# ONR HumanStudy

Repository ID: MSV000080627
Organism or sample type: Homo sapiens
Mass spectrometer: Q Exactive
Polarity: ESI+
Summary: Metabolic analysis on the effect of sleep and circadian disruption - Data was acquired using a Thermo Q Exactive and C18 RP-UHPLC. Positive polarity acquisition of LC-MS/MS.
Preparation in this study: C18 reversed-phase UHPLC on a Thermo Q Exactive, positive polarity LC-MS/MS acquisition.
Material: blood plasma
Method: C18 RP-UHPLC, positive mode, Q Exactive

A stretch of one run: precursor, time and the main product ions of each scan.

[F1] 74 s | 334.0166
strong (>30%): 224.023 287.984 306.000
medium (5-30%): 162.025 178.019 180.035 196.031 198.047 206.016 225.030 226.129 232.010 242.038 288.989 289.989
weak (<5%): 56.965

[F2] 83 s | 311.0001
strong (>30%): 224.026 287.984 305.999
medium (5-30%): 56.965 105.034 156.014 156.078 178.019 180.034 196.030 198.045 206.014 238.948 242.036 288.931 288.990

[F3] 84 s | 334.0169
strong (>30%): 224.023 287.984 305.996
medium (5-30%): 145.999 178.020 180.035 198.045 206.014 242.037 276.313 288.990 311.007 318.911
weak (<5%): 52.931 55.914

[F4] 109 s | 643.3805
strong (>30%): 102.091
medium (5-30%): 84.081 123.118 202.111 260.115 342.196
weak (<5%): 103.095 183.835 274.167 345.737

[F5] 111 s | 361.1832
strong (>30%): 361.183
medium (5-30%): 283.120 353.058
weak (<5%): 57.071 102.092 103.907 136.170 208.042 335.053 355.692

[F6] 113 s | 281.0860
strong (>30%): 108.044 124.087 125.091 156.011 157.015 158.007 204.044 205.047 206.039 281.086
medium (5-30%): 92.049 93.053 109.048 122.071 207.042 213.113 214.117
weak (<5%): 68.050

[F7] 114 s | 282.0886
strong (>30%): 124.087 158.006 206.039 282.089
medium (5-30%): 92.049 108.044 109.048 122.071 125.091 157.015 159.010 204.044 205.047 207.043 213.113
weak (<5%): 68.050 110.060 214.116

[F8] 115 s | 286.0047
strong (>30%): 181.017 199.028 262.989 281.000
medium (5-30%): 183.035 184.006 200.034 217.038 244.982 263.996 282.006
weak (<5%): 56.965 163.007 165.996 182.022 201.046 211.754 216.926

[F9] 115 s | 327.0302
strong (>30%): 181.017 199.028 262.989 280.999
medium (5-30%): 200.034 217.038 224.025 244.982 263.909 263.992 264.991 282.008 286.004 304.016 305.018
weak (<5%): 163.008 182.997 206.013

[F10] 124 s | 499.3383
strong (>30%): 102.091 198.149
medium (5-30%): 100.077 199.152 499.339
weak (<5%): 64.911 81.071 83.073 84.081 103.095 113.030 138.102 142.087 143.010 340.965

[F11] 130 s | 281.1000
strong (>30%): 60.081 180.021 222.032
medium (5-30%): 181.024 182.018 223.035 224.028
weak (<5%): 61.084 117.057 143.073 152.027 178.042

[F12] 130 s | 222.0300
strong (>30%): 155.977 176.981 180.021 199.997
medium (5-30%): 113.964 156.984 159.971 174.986 177.959 194.994 200.975
weak (<5%): 90.977 141.960 158.998 177.009 181.988 182.019 198.004

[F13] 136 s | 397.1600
strong (>30%): 397.160
weak (<5%): 113.022 319.198 361.189 362.192

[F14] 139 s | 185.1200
strong (>30%): 84.960 163.940
medium (5-30%): 55.935 88.022 90.948 102.971 105.935 117.980 120.981 123.945 128.951 135.945 143.997 146.961 162.007 163.005 175.031 181.951

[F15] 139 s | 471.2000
strong (>30%): 471.197
medium (5-30%): 156.077
weak (<5%): 108.046 124.040 218.025 254.106 311.079 318.067 353.091 435.221 436.231

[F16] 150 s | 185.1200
strong (>30%): 84.960 163.940
medium (5-30%): 55.935 88.021 90.948 102.970 105.935 117.980 120.981 123.945 128.951 135.945 143.997 146.961 162.007 163.003 175.034 181.951

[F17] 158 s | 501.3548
strong (>30%): 102.091 501.353
medium (5-30%): 103.095 118.088 123.118
weak (<5%): 81.070

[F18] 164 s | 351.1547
strong (>30%): 163.086 190.086 205.097 206.104 207.113
medium (5-30%): 127.040 148.077 162.080 162.093 164.096 187.052 187.087 188.073 191.085 208.118 216.104 315.135 333.149

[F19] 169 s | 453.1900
strong (>30%): 453.186
medium (5-30%): 413.271
weak (<5%): 77.976 88.078 117.998 158.884 376.130 417.214

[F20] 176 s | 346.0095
strong (>30%): 112.099 302.018
medium (5-30%): 70.066 162.010 172.032 186.047 217.031 243.009 346.014
weak (<5%): 81.070 113.103 116.952 130.968 132.947 157.007 158.016 230.001 303.023

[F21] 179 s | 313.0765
strong (>30%): 108.044 156.011 156.077 157.015 157.081 158.007 313.077
medium (5-30%): 92.049 93.053 109.048 155.069 158.082 218.023 219.026 220.018 245.103 246.106
weak (<5%): 154.061

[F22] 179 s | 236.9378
strong (>30%): 55.935 193.028 202.034 213.923
medium (5-30%): 120.082 156.013 161.047 169.934 170.053 183.912 192.068 201.923 203.939 214.926 219.936 230.049 231.937
weak (<5%): 179.109

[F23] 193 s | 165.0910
strong (>30%): 84.960 152.041
medium (5-30%): 56.965 102.970 120.081 120.981 143.036 143.997 151.075 165.091
weak (<5%): 100.024 105.070 124.087 125.986 134.031 135.081 142.967 161.047

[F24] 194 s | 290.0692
strong (>30%): 267.053 285.064
medium (5-30%): 56.966 201.055 241.078 268.060 286.070
weak (<5%): 81.071 189.137 193.089 202.060 249.047 252.032

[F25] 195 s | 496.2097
strong (>30%): 243.113 285.122 303.133
medium (5-30%): 166.088 184.075 225.081 226.088 228.092 255.116 286.130 301.123 303.102 304.142
weak (<5%): 104.107 152.071 194.083 244.116 267.092

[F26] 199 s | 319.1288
strong (>30%): 241.097
medium (5-30%): 79.077 213.104 242.103 255.214 273.224 287.107 301.121 302.123

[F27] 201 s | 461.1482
strong (>30%): 341.112 415.143
medium (5-30%): 131.003 416.147
weak (<5%): 112.992 149.013 225.046 268.113 285.082 342.115 397.136 415.092

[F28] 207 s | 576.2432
strong (>30%): 172.943 190.953 471.173 472.186 489.185
medium (5-30%): 89.060 120.027 133.087 154.933 162.008 174.910 195.961 213.972 247.888 435.156 453.171 473.181 490.193

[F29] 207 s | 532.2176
strong (>30%): 172.943 190.954 195.959 213.970 445.156
medium (5-30%): 107.086 154.934 159.119 187.053 266.946 427.154 446.168
weak (<5%): 68.955 86.907 123.135 291.901

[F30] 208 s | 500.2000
strong (>30%): 142.938 324.157
medium (5-30%): 81.070 89.944 288.915 325.165 377.136 469.110

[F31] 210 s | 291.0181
strong (>30%): 132.066 133.065 160.060 268.003
medium (5-30%): 55.935 134.070 183.014 194.006 209.997 223.979 224.016 224.040 225.047 228.011 269.009 286.012
weak (<5%): 105.071 267.067

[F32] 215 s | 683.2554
strong (>30%): 172.078 188.071 190.086 315.102 317.112 333.145 461.164
medium (5-30%): 162.056 162.093 191.085 215.085 231.116 271.111 299.106 315.135 316.105 443.150 511.208

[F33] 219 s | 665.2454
strong (>30%): 188.071 233.092 315.101 315.138
medium (5-30%): 101.024 160.078 162.057 187.089 189.074 205.100 232.088 269.091 297.089 316.104 316.142 333.107 443.155
weak (<5%): 234.097

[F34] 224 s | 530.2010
strong (>30%): 172.943 190.953 425.130 443.141
medium (5-30%): 154.932 195.959 213.969 327.162 345.173 363.184 407.119 426.133 444.144 445.141 466.159
weak (<5%): 56.965 408.123 484.169

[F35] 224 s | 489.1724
strong (>30%): 425.131 443.141
medium (5-30%): 154.934 172.943 190.953 195.962 213.972 327.164 345.179 363.190 407.120 426.142 444.146
weak (<5%): 56.965 110.061 229.088 445.146 466.163

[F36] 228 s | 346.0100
strong (>30%): 112.099 302.018
medium (5-30%): 70.066 162.010 172.031 186.046 201.058 217.029 230.000 243.008 303.025 315.136
weak (<5%): 99.092 130.968 132.984 157.007

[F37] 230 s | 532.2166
strong (>30%): 154.932 172.943 190.953 195.959 213.969 427.146 445.157
medium (5-30%): 56.966 89.060 136.923 258.233 347.195 365.207 428.155 446.161 486.183 487.196
weak (<5%): 409.146

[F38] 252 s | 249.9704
strong (>30%): 203.938 208.944 226.954
medium (5-30%): 121.102 185.928 226.934 227.955
weak (<5%): 59.050 81.070 84.961 93.071 95.086 107.087 109.102 119.087 135.118 209.948 228.959

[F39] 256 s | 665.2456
strong (>30%): 188.071 205.098 233.091 315.101 315.138 333.107
medium (5-30%): 101.024 162.057 172.076 187.087 215.085 229.101 232.087 269.096 316.105 316.142 511.199 529.206

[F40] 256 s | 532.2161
strong (>30%): 154.934 172.943 190.953 195.959 213.969 427.154
medium (5-30%): 56.965 89.060 122.038 176.931 184.076 357.285 445.165 446.169 493.220 501.574 509.118

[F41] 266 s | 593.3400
strong (>30%): 180.102 303.169
medium (5-30%): 124.077 181.108 184.073 304.179
weak (<5%): 89.060 169.006 173.863 236.240 266.721 304.147 305.186 343.169 344.176 441.863 472.281 556.489

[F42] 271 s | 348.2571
strong (>30%): 77.006 94.032 308.125
medium (5-30%): 309.129
weak (<5%): 61.988 76.022 95.086 113.985 281.251 307.030 308.869 322.242

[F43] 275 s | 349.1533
strong (>30%): 308.125
medium (5-30%): 86.097 184.076 309.129
weak (<5%): 64.087 74.049 77.006 81.071 109.102 155.107 207.823 221.821 325.779

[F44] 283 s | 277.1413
strong (>30%): 213.923
medium (5-30%): 55.935 169.933 183.912 201.923 203.939 204.044 214.924 231.933 236.939 277.145
weak (<5%): 124.088 133.067 149.025 156.011 185.930 219.934 254.950

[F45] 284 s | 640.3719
strong (>30%): 255.215 273.221
medium (5-30%): 81.071 147.119 159.118 256.218 274.227 279.199 312.767 429.305 449.258 623.357
weak (<5%): 60.027 100.907 229.279 264.125

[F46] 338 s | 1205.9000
strong (>30%): 86.096 146.982 184.073
medium (5-30%): 468.349 480.680 597.501
weak (<5%): 90.064 148.827 208.891 291.211 363.216 821.162

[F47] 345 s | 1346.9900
strong (>30%): 86.096 146.982 184.073
medium (5-30%): 597.491 780.563
weak (<5%): 67.055 71.073 71.086 81.070 95.086 109.102 147.986 601.532 623.504 781.561 806.575 856.807 940.705

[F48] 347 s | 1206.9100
strong (>30%): 86.096 146.982 184.074
medium (5-30%): 597.492 780.555
weak (<5%): 67.055 69.071 81.070 83.087 95.086 102.875 306.311 575.514 691.145 724.329 781.568 1186.391

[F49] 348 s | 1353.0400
strong (>30%): 184.073
medium (5-30%): 86.096 146.982 185.077
weak (<5%): 60.081 81.071 125.000 758.573

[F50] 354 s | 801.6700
strong (>30%): 184.073
medium (5-30%): 86.096 146.982 185.077
weak (<5%): 60.082 125.001 184.051 186.081

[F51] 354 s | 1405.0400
strong (>30%): 86.096 146.982 184.073
weak (<5%): 67.055 71.073 71.086 81.071 87.100 95.086 109.103 185.078 191.959 251.264 307.704 623.517 624.513 842.594 1103.529

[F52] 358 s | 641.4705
strong (>30%): 361.232
medium (5-30%): 362.236 641.473
weak (<5%): 69.070 71.086 81.071 83.086 97.102 325.214 473.660

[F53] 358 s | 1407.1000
strong (>30%): 146.982 184.073
medium (5-30%): 86.096 185.079
weak (<5%): 57.070 60.081 69.071 81.070 87.100 91.055 95.086 109.102 125.001 627.540 810.619 811.594

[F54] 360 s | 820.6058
strong (>30%): 184.073
medium (5-30%): 86.096 146.982 185.077
weak (<5%): 57.071 60.081 71.086 81.071 95.086 125.000

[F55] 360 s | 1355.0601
strong (>30%): 184.073
medium (5-30%): 86.096 146.982
weak (<5%): 95.087 125.001 185.079 203.194 597.492 780.559 814.290

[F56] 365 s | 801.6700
strong (>30%): 184.073
medium (5-30%): 86.096 146.982 185.077
weak (<5%): 104.108 125.000 184.050 186.080

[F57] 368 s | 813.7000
strong (>30%): 184.073
medium (5-30%): 86.096 185.077
weak (<5%): 60.081 104.107 125.000 146.982 186.078

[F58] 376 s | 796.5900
strong (>30%): 184.073
medium (5-30%): 86.096 125.000 146.982 185.077
weak (<5%): 60.081 71.086 81.071 87.101 95.086 104.108 162.956 186.081

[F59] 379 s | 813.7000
strong (>30%): 184.073
medium (5-30%): 86.096 125.000 185.077
weak (<5%): 60.081 87.100 104.107 146.982 186.078

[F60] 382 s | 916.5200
strong (>30%): 86.097 146.982
medium (5-30%): 184.076 597.493 598.497 721.484 780.562
weak (<5%): 55.055 67.055 71.086 81.071 95.086 401.349 722.487

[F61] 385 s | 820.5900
strong (>30%): 86.096 184.073
medium (5-30%): 125.001 146.982 185.077
weak (<5%): 60.082 67.055 69.071 71.073 81.071 87.100 95.086 162.956 184.051

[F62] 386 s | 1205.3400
strong (>30%): 86.096 146.982 184.073
weak (<5%): 67.055 71.074 71.086 85.102 95.086 167.838 179.851 243.229 465.441

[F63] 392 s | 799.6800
strong (>30%): 184.073
medium (5-30%): 86.096 146.982 185.077 264.268 265.271
weak (<5%): 57.071 60.082 81.070 95.086 104.107 125.000 184.051 250.254 252.272

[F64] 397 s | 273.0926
strong (>30%): 273.094
weak (<5%): 87.045 150.103

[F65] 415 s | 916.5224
strong (>30%): 86.096 146.982
medium (5-30%): 597.496 781.562
weak (<5%): 57.071 67.055 69.070 71.086 81.070 83.086 95.086 109.102 287.252 457.292 575.508 721.488 753.358 780.560

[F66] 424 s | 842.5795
strong (>30%): 86.096 146.982 184.073
weak (<5%): 57.071 67.055 69.071 81.070 90.021 95.086 104.107 106.948 108.027 185.079 228.196 619.326 788.087 831.255

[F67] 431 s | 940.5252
strong (>30%): 86.096 146.982
medium (5-30%): 621.480 804.565
weak (<5%): 67.055 69.071 71.086 81.071 83.086 95.086 109.102 184.075 313.276 622.498 623.503 648.273 717.537 806.282

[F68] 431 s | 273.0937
strong (>30%): 273.094
weak (<5%): 91.923 116.142 150.105 201.933 242.258

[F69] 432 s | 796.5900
strong (>30%): 184.073
medium (5-30%): 86.096 146.982 185.077
weak (<5%): 57.071 60.081 71.086 83.086 87.100 95.086 125.000 162.956 186.080

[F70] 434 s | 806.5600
strong (>30%): 86.096 146.982 184.073
medium (5-30%): 125.000
weak (<5%): 57.070 60.081 67.055 69.070 71.073 71.086 81.070 87.100 93.070 95.085 185.077 622.488 623.499 624.497

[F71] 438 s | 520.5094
strong (>30%): 69.071 83.086 95.086 97.102 184.076 280.263 502.498 503.510
medium (5-30%): 55.055 57.071 67.055 71.086 81.070 93.070 107.086 121.102 264.271 281.270

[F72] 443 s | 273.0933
strong (>30%): 273.094
weak (<5%): 55.048 59.927 87.045 150.104
